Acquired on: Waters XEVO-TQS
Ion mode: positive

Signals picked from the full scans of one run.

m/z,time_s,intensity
405.228,939,8.4e6
120.982,939,8.0e6
271.330,939,7.8e6
407.085,939,5.8e6
496.052,939,5.6e6
400.172,939,5.3e6
407.021,939,5.2e6
407.213,939,4.4e6
270.946,940,9.4e6
539.831,940,7.3e6
88.659,940,6.4e6
110.933,940,5.2e6
80.978,940,5.0e6
382.827,940,4.9e6
80.722,940,4.8e6
405.036,941,1.1e7
405.292,941,8.0e6
121.174,941,7.2e6
194.972,941,6.0e6
406.957,941,5.8e6
333.479,941,5.8e6
176.922,941,5.1e6
404.844,942,9.3e6
271.074,942,9.1e6
270.626,942,8.8e6
355.176,942,6.3e6
496.116,942,5.7e6
325.350,942,5.4e6
325.094,942,5.1e6
94.932,942,5.1e6
271.202,943,8.5e6
399.980,943,5.1e6
404.716,944,8.1e6
539.895,944,6.5e6
425.006,944,5.8e6
427.758,944,5.7e6
88.787,944,5.7e6
382.763,944,5.4e6
83.091,944,5.2e6
152.856,945,5.3e6
354.664,945,4.7e6
132.567,946,6.9e6
88.723,946,6.2e6
83.219,946,4.7e6
563.385,947,7.0e6
226.782,947,6.1e6
335.271,947,5.2e6
121.110,948,7.2e6
496.244,948,5.8e6
177.050,948,5.3e6
407.149,948,5.0e6
394.924,948,4.9e6
427.950,948,4.8e6
177.114,948,4.7e6
120.918,949,7.4e6
375.210,949,5.3e6
110.741,949,5.1e6
427.886,949,5.0e6
400.172,949,5.0e6
139.031,949,4.3e6
405.164,950,9.3e6
395.180,950,5.4e6
404.588,950,5.3e6
111.189,950,4.9e6
540.791,951,6.1e6
313.573,951,5.7e6
80.914,951,5.3e6
121.238,951,4.8e6
226.718,951,4.7e6
227.294,952,6.5e6
382.955,952,5.7e6
449.072,952,5.6e6
334.631,952,5.4e6
374.698,952,5.1e6
166.617,952,4.6e6
404.780,953,8.1e6
208.925,953,6.9e6
367.017,953,6.7e6
383.083,953,6.6e6
318.950,953,5.4e6
449.008,953,5.1e6
111.253,953,4.8e6
425.070,953,4.8e6
227.102,954,6.7e6
292.515,954,5.9e6
319.014,954,5.4e6
394.860,954,5.1e6
400.108,954,5.1e6
80.658,954,4.6e6
426.670,955,5.4e6
553.144,955,5.0e6
227.166,956,6.0e6
325.350,956,5.1e6
120.726,957,7.3e6
540.535,957,6.8e6
399.916,957,5.1e6
448.944,957,5.0e6
208.733,957,4.9e6
209.309,957,4.8e6
324.646,958,7.3e6
89.171,958,7.0e6
311.653,958,6.9e6
110.997,958,6.2e6
324.710,958,6.1e6
89.235,958,5.6e6
83.027,958,5.5e6
325.414,958,5.4e6
120.598,958,5.0e6
194.780,958,4.9e6
278.498,959,8.6e6
539.831,959,7.2e6
88.851,959,6.7e6
83.091,959,6.0e6
146.776,959,5.9e6
82.771,959,5.6e6
319.078,959,5.6e6
324.838,959,5.4e6
446.128,959,5.4e6
318.885,959,5.0e6
394.732,959,4.9e6
366.953,959,4.9e6
427.630,960,6.0e6
226.974,960,6.0e6
333.479,960,5.5e6
539.895,960,5.3e6
446.256,960,5.1e6
446.000,960,4.9e6
138.967,960,4.7e6
153.240,961,1.0e7
564.729,961,5.3e6
554.296,962,8.3e6
88.915,962,7.8e6
111.125,962,6.1e6
540.471,963,7.6e6
133.271,963,6.8e6
497.780,963,5.8e6
448.816,963,4.6e6
471.986,963,4.5e6
334.759,964,8.3e6
341.159,964,6.4e6
83.155,964,6.4e6
88.595,964,5.6e6
428.078,964,5.6e6
428.206,964,5.0e6
146.968,964,5.0e6
495.796,964,4.4e6
374.826,965,5.7e6
94.996,965,5.6e6
82.707,965,5.5e6
399.852,965,5.1e6
398.060,965,4.9e6
146.648,965,4.7e6
427.886,965,4.2e6
153.048,966,9.3e6
152.792,966,8.6e6
414.637,966,6.9e6
319.142,966,6.1e6
498.484,966,5.7e6
153.176,967,9.7e6
496.244,967,5.8e6
406.957,967,5.1e6
120.790,968,7.1e6
153.304,968,6.9e6
81.106,968,6.0e6
80.658,968,5.7e6
446.128,968,5.6e6
540.599,968,5.5e6
146.712,968,5.4e6
94.740,968,5.2e6
94.868,968,4.9e6
82.963,968,4.7e6
393.580,968,4.4e6
91.283,969,6.8e6
445.808,969,6.1e6
374.762,969,6.0e6
81.042,969,6.0e6
94.804,969,6.0e6
539.831,969,5.9e6
117.461,969,5.4e6
497.716,969,5.3e6
194.716,969,5.2e6
152.536,970,6.0e6
94.932,970,5.9e6
532.407,970,5.4e6
110.805,970,4.9e6
496.372,970,4.8e6
446.000,971,8.4e6
406.893,971,6.6e6
80.914,971,6.5e6
374.634,971,6.1e6
395.052,971,5.9e6
564.857,971,5.6e6
139.159,971,4.7e6
152.600,972,8.6e6
82.835,972,6.2e6
352.872,972,5.3e6
446.384,972,4.6e6
554.360,973,6.5e6
227.038,973,5.4e6
394.988,973,5.2e6
416.045,973,5.1e6
81.171,973,5.1e6
394.796,974,6.1e6
367.081,974,5.8e6
226.782,974,5.5e6
392.619,975,6.9e6
400.108,975,6.0e6
80.850,975,5.6e6
226.974,976,7.1e6
153.368,976,5.9e6
227.294,976,5.7e6
540.663,976,5.7e6
428.270,976,5.5e6
375.338,976,5.4e6
426.670,976,5.0e6
121.046,976,4.7e6
152.856,977,9.2e6
563.449,977,6.7e6
399.852,977,5.0e6
352.936,977,4.5e6
561.593,978,6.9e6
89.171,978,6.0e6
399.276,978,5.7e6
319.270,978,5.5e6
226.910,979,6.4e6
398.956,979,6.0e6
398.828,979,5.5e6
540.599,979,5.2e6
399.340,979,5.2e6
95.188,979,5.2e6
323.046,979,5.1e6
398.764,979,5.0e6
540.791,979,4.9e6
109.013,979,4.4e6
152.920,980,8.9e6
195.164,980,8.2e6
111.189,980,6.3e6
226.846,980,6.1e6
109.077,980,5.3e6
366.889,980,5.3e6
138.775,980,4.9e6
398.892,981,7.5e6
399.020,981,6.6e6
374.826,981,5.8e6
138.711,981,5.8e6
82.707,981,5.4e6
407.149,981,5.4e6
427.694,981,4.8e6
399.404,981,4.6e6
152.984,982,9.7e6
466.737,982,8.4e6
446.192,982,7.8e6
400.044,982,6.2e6
133.271,982,5.3e6
394.668,982,5.2e6
139.095,982,4.9e6
138.967,982,4.8e6
177.050,982,4.7e6
166.681,982,4.7e6
152.728,983,8.4e6
531.639,983,6.4e6
446.256,983,6.4e6
399.084,983,6.3e6
375.146,983,6.0e6
322.726,983,5.4e6
375.210,983,5.4e6
665.857,984,8.8e6
665.729,984,8.0e6
445.872,984,7.4e6
400.236,984,6.2e6
375.018,984,6.0e6
333.479,984,4.9e6
395.244,984,4.6e6
152.664,985,8.1e6
427.822,985,6.8e6
117.461,985,5.0e6
665.921,987,1.0e7
56.144,987,7.2e6
553.144,987,7.0e6
666.625,987,6.9e6
400.172,987,6.5e6
195.356,987,5.9e6
374.698,987,5.3e6
313.573,987,5.0e6
367.209,987,4.8e6
666.369,988,9.8e6
666.433,988,6.6e6
319.142,988,6.1e6
406.957,988,6.0e6
666.945,988,5.5e6
666.241,989,1.0e7
665.793,989,7.9e6
666.497,989,7.7e6
445.808,989,6.9e6
194.652,989,6.2e6
194.716,989,5.8e6
532.343,989,4.8e6
393.516,990,7.3e6
166.745,990,6.5e6
400.300,990,5.2e6
323.174,990,5.0e6
415.277,991,1.1e7
666.177,991,1.0e7
334.951,991,7.8e6
195.228,991,7.8e6
335.271,991,6.8e6
428.142,991,6.1e6
374.890,991,5.9e6
564.665,991,5.3e6
667.009,991,5.1e6
495.860,991,5.0e6
665.985,992,1.0e7
194.780,992,7.4e6
120.918,992,7.2e6
89.171,992,6.5e6
88.659,992,6.0e6
563.385,992,5.6e6
393.388,993,1.0e7
153.112,993,9.0e6
393.451,993,8.1e6
194.844,993,7.0e6
139.159,993,6.3e6
440.879,993,5.3e6
466.929,994,9.7e6
496.116,994,6.3e6
539.831,994,6.2e6
399.788,994,4.3e6
88.851,995,6.5e6
82.963,995,5.4e6
177.114,995,5.0e6
121.110,996,6.5e6
406.701,996,6.2e6
427.822,996,5.8e6
564.729,996,5.3e6
367.209,996,5.0e6
564.921,996,4.9e6
427.886,997,5.5e6
146.968,997,4.9e6
81.171,997,4.7e6
415.405,998,9.5e6
334.631,998,7.5e6
445.744,998,7.4e6
449.008,998,7.3e6
117.461,998,6.4e6
395.180,998,5.2e6
467.185,999,7.7e6
394.860,999,6.8e6
110.805,999,6.0e6
214.557,999,5.3e6
335.143,1000,8.0e6
466.865,1000,7.3e6
375.274,1000,5.8e6
292.579,1000,5.7e6
279.394,1000,5.0e6
313.573,1000,4.9e6
83.155,1000,4.7e6
374.698,1001,6.9e6
554.360,1001,5.4e6
448.944,1001,4.9e6
446.256,1002,7.9e6
441.007,1002,7.2e6
351.272,1002,7.0e6
564.793,1002,6.8e6
88.979,1002,6.6e6
147.032,1002,5.9e6
111.125,1002,5.7e6
366.697,1002,5.6e6
319.142,1002,5.6e6
318.822,1002,5.6e6
319.206,1002,5.4e6
335.207,1003,7.9e6
428.270,1003,6.0e6
449.328,1003,5.0e6
414.701,1004,9.5e6
255.136,1004,6.8e6
445.936,1005,7.4e6
395.244,1005,7.3e6
394.924,1005,6.7e6
446.384,1005,6.4e6
354.984,1005,6.1e6
88.659,1005,6.0e6
355.048,1005,5.8e6
350.824,1006,8.2e6
531.703,1006,7.0e6
132.567,1006,5.9e6
443.119,1006,5.0e6
563.321,1007,1.0e7
466.801,1007,9.5e6
350.696,1007,8.2e6
467.121,1007,7.9e6
167.193,1007,6.3e6
394.796,1007,5.8e6
350.632,1007,5.5e6
415.341,1008,1.0e7
366.889,1008,7.6e6
449.072,1008,7.4e6
392.619,1008,7.0e6
563.385,1008,6.7e6
334.823,1009,9.1e6
564.857,1009,6.5e6
